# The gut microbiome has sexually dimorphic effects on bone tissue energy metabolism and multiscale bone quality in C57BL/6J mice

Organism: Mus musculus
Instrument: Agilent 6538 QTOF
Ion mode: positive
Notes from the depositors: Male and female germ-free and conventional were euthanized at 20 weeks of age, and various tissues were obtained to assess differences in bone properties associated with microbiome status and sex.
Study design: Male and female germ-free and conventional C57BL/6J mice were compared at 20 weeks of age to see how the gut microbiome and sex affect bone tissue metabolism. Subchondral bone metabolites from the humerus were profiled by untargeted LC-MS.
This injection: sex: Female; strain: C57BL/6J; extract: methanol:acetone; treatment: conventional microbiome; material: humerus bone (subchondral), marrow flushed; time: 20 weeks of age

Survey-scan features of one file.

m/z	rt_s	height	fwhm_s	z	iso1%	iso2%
136.110	11	4.0e4	42	-	-	-
150.123	11	1.6e4	42	-	-	-
158.959	11	1.5e4	41	-	-	-
108.077	15	8.6e3	42	-	-	-
162.123	17	8.4e3	40	1	16	-
100.109	18	2.1e4	41	-	-	-
226.948	22	1.4e4	39	-	-	-
294.932	26	1.0e4	39	-	-	-
212.140	28	8.7e3	41	-	-	-
736.538	49	1.4e4	5	1	52	-
708.504	49	1.3e4	7	1	63	-
694.393	49	1.2e4	5	-	-	-
439.127	49	1.1e4	7	-	-	-
666.364	51	2.1e4	5	1	39	-
682.358	51	2.1e4	5	1	46	-
643.288	51	1.8e4	7	-	-	-
553.251	51	9.5e3	5	-	-	-
343.216	52	1.7e4	4	-	-	-
659.281	52	1.4e4	7	1	37	-
419.179	52	1.4e4	5	-	-	-
442.252	52	1.0e4	5	-	-	-
477.279	53	4.1e4	5	-	-	-
433.251	53	1.6e4	4	-	-	-
609.355	55	7.1e4	5	-	-	-
361.229	56	1.3e4	5	-	-	-
604.438	60	3.5e6	5	1	34	7
648.459	60	2.8e6	7	1	35	8
560.407	60	2.7e6	5	1	32	6
581.363	60	2.1e6	7	1	33	7
460.262	60	1.7e6	5	1	26	5
537.333	60	1.4e6	5	1	29	6
516.380	60	1.3e6	5	1	30	-
415.208	60	8.5e5	5	1	27	-
493.306	60	8.3e5	7	1	27	-
576.401	60	7.9e5	7	1	43	11
851.391	60	5.9e5	7	1	51	15
532.379	60	3.9e5	7	-	-	-
556.437	60	3.3e5	4	-	-	-
512.412	60	2.9e5	5	-	-	-
449.279	60	2.7e5	7	1	27	-
119.082	60	2.3e5	5	-	-	-
533.374	60	2.3e5	5	-	-	-
468.386	60	2.2e5	5	-	-	-
473.359	60	1.8e5	5	-	-	-
428.328	60	1.4e5	7	-	-	-
103.952	60	1.2e5	5	-	-	-
488.352	60	1.2e5	5	-	-	-
445.307	60	9.8e4	5	-	-	-
597.336	60	9.5e4	7	-	-	-
130.155	60	9.2e4	5	-	-	-
405.255	60	8.5e4	7	-	-	-
105.951	60	5.7e4	4	-	-	-
625.385	62	2.4e6	5	1	34	7
620.428	62	1.2e6	5	-	-	-
437.190	62	1.1e6	10	1	25	5
692.488	62	1.1e6	8	1	39	10
124.086	62	4.9e5	7	-	-	-
245.133	62	4.6e5	8	-	-	-
472.353	62	2.5e5	10	-	-	-
600.460	62	2.1e5	5	-	-	-
641.358	62	1.4e5	7	-	-	-
622.431	62	1.1e5	8	-	-	-
572.433	62	1.0e5	5	-	-	-
588.436	62	3.5e4	14	-	-	-
669.410	63	1.9e6	8	1	34	9
664.453	63	1.1e6	7	1	40	9
289.155	63	3.4e5	10	1	15	-
488.290	63	1.7e5	10	1	35	-
312.230	63	1.2e5	12	-	-	-
122.095	64	3.9e5	15	-	-	-
685.386	64	1.8e5	8	1	38	-
488.298	64	1.5e5	11	1	38	-
720.515	64	1.1e5	5	-	-	-
616.459	64	8.6e4	7	-	-	-
453.164	66	5.5e4	14	-	-	-
645.486	66	3.4e4	5	-	-	-
102.127	67	3.2e5	23	1	7	-
727.449	67	2.9e4	7	-	-	-
713.437	68	9.4e5	12	1	38	9
708.485	68	6.1e5	12	1	43	11
737.510	68	3.2e5	12	-	-	-
729.410	68	1.6e5	8	1	40	-
764.539	68	4.5e4	10	-	-	-
231.117	68	2.5e4	7	-	-	-
750.525	68	2.3e4	5	-	-	-
533.383	70	5.2e4	11	-	-	-
553.308	70	2.8e4	8	-	-	-
660.478	71	6.1e4	14	-	-	-
688.513	73	9.6e4	33	-	-	-
461.263	73	4.8e4	5	-	-	-
243.117	75	3.3e4	12	-	-	-
604.438	77	1.3e6	12	1	35	8
752.509	77	3.5e5	10	-	-	-
528.406	77	2.4e4	10	-	-	-
794.551	77	2.2e4	5	-	-	-
780.536	78	7.1e5	14	1	43	12
556.437	78	9.6e4	11	1	33	-
461.270	79	5.1e4	11	-	-	-
648.459	81	2.6e6	8	1	34	8
621.434	81	1.5e5	15	-	-	-
